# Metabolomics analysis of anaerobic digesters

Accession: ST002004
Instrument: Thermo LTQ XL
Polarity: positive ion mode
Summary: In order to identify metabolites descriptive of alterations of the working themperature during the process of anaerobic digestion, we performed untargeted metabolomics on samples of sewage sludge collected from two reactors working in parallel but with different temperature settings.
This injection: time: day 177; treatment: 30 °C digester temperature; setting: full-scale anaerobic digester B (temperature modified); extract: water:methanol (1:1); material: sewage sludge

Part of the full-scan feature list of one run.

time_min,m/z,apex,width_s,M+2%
5.01,308.047,1.1e4,10,-
5.03,137.048,1.4e4,6,-
5.06,266.088,1.5e4,13,-
5.08,88.075,3.5e5,5,-
5.08,161.091,2.7e4,25,-
5.08,137.043,1.6e4,9,-
5.08,137.048,1.4e4,13,-
5.08,96.921,8.1e3,14,-
5.08,122.096,7.7e3,33,-
5.11,60.044,3.6e5,23,-
5.12,570.456,9.0e3,43,-
5.14,370.295,3.5e4,187,-
5.15,69.044,1.7e5,4,-
5.15,380.191,1.1e4,15,-
5.15,96.921,8.4e3,18,-
5.17,59.060,2.7e5,6,-
5.17,129.065,2.0e4,45,-
5.17,268.098,1.4e4,6,-
5.17,137.044,1.1e4,8,-
5.17,363.164,1.0e4,14,-
5.17,112.895,8.2e3,11,-
5.18,177.032,4.8e4,63,-
5.20,175.107,1.9e4,11,-
5.21,60.044,2.7e5,6,-
5.23,389.257,8.0e3,71,-
5.25,88.075,3.5e5,16,-
5.25,59.060,2.8e5,10,-
5.25,82.052,8.2e3,31,-
5.26,165.113,1.6e4,22,-
5.26,64.016,9.2e3,11,-
5.28,113.045,8.6e3,14,-
5.29,287.116,9.7e4,32,-
5.29,388.253,4.2e4,57,-
5.31,198.922,8.3e3,6,-
5.32,113.070,1.3e4,6,-
5.32,251.077,1.1e4,38,-
5.32,276.280,9.8e3,7,-
5.32,409.182,7.6e3,44,-
5.34,414.321,4.3e4,227,-
5.35,144.982,1.1e5,43,-
5.35,288.117,1.4e4,35,-
5.35,123.092,1.2e4,6,-
5.37,69.044,1.8e5,5,-
5.38,59.060,3.2e5,5,-
5.38,113.071,1.9e4,20,-
5.38,263.009,1.3e4,14,-
5.38,131.081,1.0e4,32,-
5.38,284.221,7.7e3,42,-
5.40,171.149,5.9e4,86,-
5.40,228.195,8.6e3,49,-
5.41,83.060,3.3e4,47,-
5.41,286.106,1.9e4,12,-
5.41,268.097,1.8e4,17,-
5.41,286.121,1.8e4,5,-
5.41,274.281,1.2e4,5,-
5.41,286.105,1.1e4,7,-
5.41,468.389,7.7e3,41,-
5.43,105.042,1.8e4,15,-
5.45,69.044,2.0e5,5,-
5.45,386.238,1.2e4,28,-
5.45,89.079,8.7e3,50,-
5.46,136.061,4.4e4,23,-
5.46,307.035,1.1e4,32,-
5.46,368.028,8.0e3,26,-
5.48,112.050,3.0e5,6,-
5.48,397.294,1.0e4,21,-
5.48,242.113,9.4e3,21,-
5.49,96.921,1.6e4,5,-
5.49,99.055,1.1e4,21,-
5.49,496.419,8.4e3,11,-
5.51,325.073,1.3e4,16,-
5.51,65.019,1.2e4,6,-
5.51,330.336,1.1e4,44,-
5.52,164.110,3.8e5,28,-
5.52,371.298,1.1e4,18,-
5.54,269.080,6.2e4,64,-
5.54,113.045,9.3e3,12,-
5.58,137.045,2.9e5,12,-
5.58,145.097,1.1e4,32,-
5.58,415.324,1.1e4,54,-
5.58,364.091,1.0e4,33,-
5.58,289.113,8.1e3,19,-
5.58,199.188,7.9e3,16,-
5.60,152.959,2.0e4,6,-
5.60,165.113,2.0e4,5,-
5.60,80.947,7.7e3,20,-
5.61,516.246,1.0e4,15,-
5.63,69.044,2.1e5,7,-
5.63,162.946,1.2e4,34,-
5.64,105.042,2.4e4,32,-
5.64,200.902,1.4e4,61,-
5.64,168.933,1.4e4,30,-
5.64,65.019,9.1e3,5,-
5.66,287.116,1.2e5,41,-
5.66,515.242,3.3e4,9,-
5.67,166.072,1.9e4,33,-
5.67,205.118,1.6e4,16,-
5.67,294.154,8.1e3,25,-
5.69,59.060,4.3e5,20,-
5.69,181.028,1.7e4,14,-
5.69,251.069,1.7e4,44,-
5.69,184.928,1.2e4,24,-
5.70,81.987,5.5e4,40,-
5.70,286.119,2.9e4,12,-
5.72,88.075,2.9e5,3,-
5.72,152.056,2.1e5,8,-
5.73,288.109,7.4e4,64,-
5.73,143.081,1.5e4,65,-
5.73,127.086,9.4e3,18,-
5.73,300.965,9.1e3,44,-
5.73,270.083,7.6e3,11,-
5.75,286.107,1.7e4,16,-
5.75,286.122,1.2e4,19,-
5.75,459.350,1.0e4,46,-
5.76,328.320,1.1e4,39,-
5.76,272.258,7.7e3,9,-
5.78,103.955,7.8e3,12,-
5.79,144.982,1.5e5,38,-
5.79,146.980,4.8e4,62,-
5.79,303.308,8.8e3,40,-
5.79,512.414,8.5e3,53,-
5.81,288.117,1.1e4,8,-
5.81,476.308,8.8e3,16,-
5.82,81.520,9.8e3,20,-
5.84,513.203,3.9e4,25,-
5.84,404.249,1.3e4,35,-
5.85,394.352,1.0e4,16,-
5.85,344.228,8.0e3,14,-
5.87,274.267,1.8e4,15,-
5.87,246.242,1.3e4,17,-
5.87,267.171,8.3e3,12,-
5.89,69.044,2.0e5,14,-
5.89,286.108,1.8e4,12,-
5.89,113.047,1.2e4,24,-
5.89,112.054,8.5e3,9,-
5.89,514.206,8.3e3,20,-
5.90,179.972,9.3e3,11,-
5.92,302.305,2.7e4,68,-
5.92,268.097,2.3e4,7,-
5.92,325.073,1.5e4,34,-
5.92,326.067,9.8e3,37,-
5.92,288.117,9.5e3,19,-
5.93,315.084,1.2e4,14,-
5.93,200.022,9.2e3,37,-
5.93,269.100,8.5e3,19,-
5.95,432.280,4.6e4,20,-
5.95,111.066,4.1e4,26,-
5.95,438.378,1.4e4,15,-
5.95,198.922,1.0e4,14,-
5.96,182.948,1.9e4,17,-
5.96,140.001,1.9e4,22,-
5.96,166.974,1.7e4,19,-
5.96,228.093,1.3e4,22,-
5.98,324.069,1.6e5,56,-
5.98,118.086,4.3e4,40,-
5.98,372.347,2.5e4,31,-
5.98,105.042,2.4e4,16,-
5.98,113.070,2.0e4,25,-
5.99,287.116,8.9e4,12,-
5.99,326.065,1.1e4,22,-
5.99,294.154,1.1e4,20,-
5.99,378.321,9.3e3,37,-
5.99,89.079,8.6e3,9,-
5.99,233.914,8.1e3,8,-
5.99,371.052,7.8e3,12,-
6.01,553.209,2.1e4,25,-
6.01,453.209,1.2e4,28,-
6.01,229.095,8.2e3,20,-
6.02,286.105,1.3e4,37,-
6.02,228.103,1.1e4,21,-
6.02,276.280,1.1e4,16,-
6.02,260.933,9.4e3,7,-
6.02,112.033,7.6e3,23,-
6.04,83.060,2.3e4,6,-
6.04,274.280,1.8e4,24,-
6.04,113.047,1.1e4,14,-
6.04,287.154,8.2e3,13,-
6.05,339.141,1.5e5,17,-
6.05,229.101,6.7e4,31,-
6.05,112.895,2.6e4,15,-
6.05,274.237,9.1e3,33,-
6.07,96.921,1.6e4,24,-
6.07,179.972,8.5e3,8,-
6.07,60.063,8.2e3,32,-
6.08,74.096,5.8e4,171,-
6.08,111.066,2.9e4,15,-
6.08,165.109,2.4e4,23,-
6.08,228.094,1.3e4,19,-
6.10,176.139,1.2e4,16,-
6.11,268.104,3.1e5,42,-
6.11,60.044,2.7e5,9,-
6.11,266.053,1.0e5,27,8
6.11,286.150,6.6e4,17,-
6.11,379.147,2.6e4,25,-
6.11,250.079,2.6e4,26,-
6.11,113.071,1.9e4,24,-
6.13,112.048,3.4e4,10,-
6.13,495.193,3.3e4,24,-
6.13,112.895,2.2e4,27,-
6.13,274.267,1.5e4,12,-
